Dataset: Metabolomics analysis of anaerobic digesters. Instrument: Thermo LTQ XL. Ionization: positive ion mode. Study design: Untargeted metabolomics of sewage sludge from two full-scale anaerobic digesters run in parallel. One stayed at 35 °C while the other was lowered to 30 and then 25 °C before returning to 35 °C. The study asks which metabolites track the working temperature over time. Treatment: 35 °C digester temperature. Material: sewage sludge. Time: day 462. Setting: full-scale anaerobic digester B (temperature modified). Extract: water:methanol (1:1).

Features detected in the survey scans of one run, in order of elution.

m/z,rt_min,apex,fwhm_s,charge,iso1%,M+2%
113.070,5.71,1.2e4,63,-,-,-
326.067,5.71,1.0e4,29,-,-,-
286.121,5.71,8.3e3,7,-,-,-
152.054,5.73,2.4e4,5,-,-,-
522.596,5.73,1.9e4,11,-,-,-
96.921,5.73,1.6e4,28,-,-,-
250.080,5.74,1.9e4,31,-,-,-
535.200,5.74,1.5e4,22,-,-,-
113.071,5.74,1.4e4,11,-,-,-
373.051,5.74,1.1e4,23,-,-,-
469.203,5.74,8.8e3,22,-,-,-
266.054,5.76,1.2e5,31,-,-,-
104.992,5.76,4.4e4,5,-,-,-
152.959,5.76,2.7e4,4,-,-,-
111.066,5.76,2.7e4,36,-,-,-
83.060,5.76,1.7e4,21,-,-,-
112.054,5.76,1.5e4,19,-,-,-
81.044,5.76,1.1e4,92,-,-,-
95.024,5.76,8.0e3,5,-,-,-
113.047,5.76,7.9e3,12,-,-,-
60.044,5.77,2.9e5,6,-,-,-
471.183,5.77,2.6e4,28,-,-,-
371.052,5.77,1.7e4,35,-,-,-
494.564,5.77,1.3e4,6,-,-,-
274.280,5.77,1.1e4,8,-,-,-
287.117,5.79,7.2e4,16,-,-,-
523.600,5.79,8.3e3,8,-,-,-
81.520,5.79,8.0e3,11,-,-,-
286.151,5.81,5.4e4,23,-,-,-
254.175,5.81,2.9e4,15,1,19,-
135.024,5.81,7.9e3,31,-,-,-
529.199,5.81,7.6e3,10,-,-,-
269.107,5.82,5.1e4,34,-,-,-
152.060,5.82,1.5e4,5,-,-,-
60.063,5.82,8.9e3,17,-,-,-
397.295,5.82,8.1e3,62,-,-,-
81.988,5.84,3.1e4,9,-,-,-
105.042,5.84,1.7e4,33,-,-,-
120.966,5.84,1.7e4,24,-,-,-
268.098,5.84,1.4e4,22,-,-,-
124.087,5.85,1.5e4,5,-,-,-
319.303,5.87,9.7e3,16,-,-,-
64.015,5.88,3.8e5,6,-,-,-
491.298,5.88,1.5e5,15,1,30,8
200.023,5.88,1.2e4,54,-,-,-
325.073,5.88,1.2e4,35,-,-,-
511.189,5.88,1.2e4,16,-,-,-
269.100,5.88,1.2e4,18,-,-,-
101.071,5.90,2.1e5,25,-,-,-
511.395,5.90,4.7e4,15,-,-,-
190.012,5.90,2.8e4,25,-,-,-
476.306,5.90,2.2e4,32,-,-,-
246.242,5.90,1.7e4,18,-,-,-
152.054,5.90,1.3e4,10,-,-,-
137.045,5.90,9.1e3,18,-,-,-
244.093,5.91,1.2e5,31,1,8,-
96.921,5.91,1.9e4,22,-,-,-
498.401,5.91,1.0e4,11,-,-,-
114.892,5.91,9.0e3,36,-,-,-
497.234,5.91,8.9e3,15,-,-,-
64.015,5.93,4.0e5,14,-,-,-
120.966,5.93,2.7e4,31,-,-,-
105.042,5.93,1.1e4,6,-,-,-
459.350,5.93,1.0e4,60,-,-,-
198.923,5.93,8.0e3,12,-,-,-
318.300,5.94,4.2e4,25,-,-,-
306.060,5.96,2.4e5,23,1,9,6
290.086,5.96,3.1e4,24,-,-,-
526.430,5.96,1.0e4,40,-,-,-
183.062,5.96,9.5e3,41,-,-,-
286.121,5.96,9.1e3,6,-,-,-
182.949,5.99,1.2e4,15,-,-,-
112.895,6.00,2.7e4,38,-,-,-
512.399,6.00,1.1e4,15,-,-,-
60.044,6.02,2.8e5,10,-,-,-
82.052,6.02,8.5e3,21,-,-,-
165.109,6.03,2.5e4,6,-,-,-
113.071,6.03,1.2e4,11,-,-,-
394.352,6.03,8.9e3,24,-,-,-
114.091,6.05,1.5e4,44,-,-,-
326.157,6.05,1.1e4,23,-,-,-
668.619,6.05,1.1e4,14,1,43,-
288.253,6.05,1.0e4,43,-,-,-
79.990,6.05,9.7e3,9,-,-,-
356.352,6.06,2.2e4,28,-,-,-
269.107,6.06,2.0e4,5,-,-,-
286.310,6.06,1.4e4,11,-,-,-
640.587,6.06,8.0e3,12,-,-,-
101.071,6.09,2.5e5,7,-,-,-
287.116,6.09,4.2e4,12,1,12,-
112.050,6.11,3.4e5,6,-,-,-
282.048,6.11,1.9e4,22,-,-,-
398.341,6.12,1.0e4,10,-,-,-
378.321,6.12,8.4e3,34,-,-,-
104.992,6.14,4.1e4,8,-,-,-
274.238,6.14,1.8e4,11,-,-,-
360.362,6.14,1.4e4,7,-,-,-
81.988,6.14,1.3e4,15,-,-,-
60.044,6.15,2.6e5,5,-,-,-
356.388,6.15,9.0e4,8,1,22,-
326.068,6.15,1.2e4,32,-,-,-
101.071,6.17,3.3e5,5,-,-,-
332.331,6.17,1.0e5,8,1,25,-
270.315,6.17,2.6e4,7,-,-,-
165.109,6.17,2.4e4,8,-,-,-
260.222,6.17,9.5e3,13,-,-,-
124.086,6.18,1.7e4,29,-,-,-
342.212,6.18,1.5e4,31,-,-,-
360.223,6.18,1.1e4,9,-,-,-
302.269,6.18,9.4e3,11,-,-,-
192.141,6.18,8.8e3,19,-,-,-
117.113,6.18,8.7e3,10,-,-,-
165.113,6.20,3.9e4,33,-,-,-
419.276,6.20,9.2e3,73,-,-,-
331.340,6.20,9.1e3,8,-,-,-
274.265,6.22,1.5e4,6,-,-,-
164.113,6.22,8.7e3,17,-,-,-
400.357,6.26,1.7e4,11,1,34,-
340.357,6.26,1.3e4,10,-,-,-
411.321,6.26,8.2e3,22,-,-,-
60.044,6.28,2.9e5,14,-,-,-
322.055,6.28,2.3e4,31,-,-,-
114.091,6.28,1.7e4,15,-,-,-
276.277,6.28,1.5e4,5,-,-,-
268.097,6.28,1.3e4,10,-,-,-
199.188,6.28,8.3e3,9,-,-,-
288.289,6.28,8.0e3,13,-,-,-
274.266,6.29,7.0e4,5,-,-,-
407.205,6.29,2.4e4,24,-,-,-
274.238,6.29,1.8e4,16,-,-,-
243.287,6.29,1.5e4,15,-,-,-
223.075,6.29,7.6e3,25,-,-,-
274.299,6.31,2.2e4,18,-,-,-
96.922,6.31,1.4e4,5,-,-,-
111.066,6.31,9.9e3,6,-,-,-
276.280,6.32,1.5e5,16,-,-,-
274.283,6.32,5.7e4,5,-,-,-
274.244,6.32,2.0e4,7,-,-,-
274.213,6.32,8.7e3,7,-,-,-
288.117,6.32,8.5e3,14,-,-,-
274.312,6.34,1.6e4,21,-,-,-
274.224,6.34,7.5e3,11,-,-,-
274.261,6.35,5.9e4,6,1,18,-
274.289,6.35,4.7e4,21,-,-,-
274.256,6.35,3.0e4,13,-,-,-
274.292,6.35,2.7e4,24,-,-,-
274.221,6.35,1.1e4,5,-,-,-
146.094,6.35,7.8e3,14,-,-,-
275.271,6.37,3.1e4,9,-,-,-
104.992,6.37,1.3e4,5,-,-,-
112.888,6.37,1.3e4,23,-,-,-
212.118,6.37,1.1e4,8,-,-,-
242.237,6.38,9.7e3,18,-,-,-
300.289,6.40,1.7e5,12,1,17,-
406.202,6.40,7.5e4,51,-,-,-
358.343,6.40,7.1e4,12,1,19,-
520.332,6.40,3.0e4,31,-,-,-
60.044,6.41,2.9e5,6,-,-,-
274.279,6.41,1.5e5,17,1,15,-
274.297,6.41,2.6e4,6,-,-,-
274.304,6.41,2.1e4,10,-,-,-
81.988,6.41,1.2e4,23,-,-,-
274.267,6.43,1.3e5,13,-,-,-
274.339,6.43,3.0e4,20,-,-,-
274.406,6.43,2.7e4,23,-,-,-
101.071,6.44,4.1e5,5,-,-,-
368.425,6.46,3.4e5,10,1,22,2
274.263,6.46,4.4e4,11,-,-,-
101.071,6.47,4.2e5,5,-,-,-
284.098,6.47,1.1e5,22,1,11,-
274.295,6.47,3.0e4,17,-,-,-
318.279,6.47,2.0e4,9,-,-,-
274.248,6.47,1.5e4,23,-,-,-
124.087,6.47,1.3e4,5,-,-,-
541.261,6.47,9.7e3,16,-,-,-
251.070,6.47,8.0e3,15,-,-,-
274.281,6.49,1.2e5,17,1,14,-
286.274,6.49,2.7e4,16,-,-,-
274.239,6.49,2.0e4,17,-,-,-
342.373,6.49,1.7e4,10,-,-,-
96.921,6.49,1.3e4,23,-,-,-
275.288,6.49,9.5e3,12,-,-,-
95.024,6.49,7.6e3,11,-,-,-
272.258,6.50,9.4e4,14,-,-,-
279.159,6.50,1.1e4,26,-,-,-
268.097,6.50,8.6e3,13,-,-,-
112.624,6.50,8.4e3,12,-,-,-
60.044,6.52,3.1e5,4,-,-,-
165.109,6.52,2.8e4,6,-,-,-
277.282,6.52,7.7e3,13,-,-,-
340.393,6.53,2.5e4,9,1,28,-
562.566,6.53,7.6e3,9,-,-,-
330.311,6.55,2.8e4,13,-,-,-
273.261,6.55,1.3e4,11,-,-,-
260.258,6.55,9.4e3,13,-,-,-
354.336,6.55,9.3e3,11,-,-,-
287.116,6.56,4.3e4,24,-,-,-
275.271,6.56,3.6e4,13,-,-,-
310.347,6.56,2.0e4,8,-,-,-
316.296,6.56,1.6e4,14,-,-,-
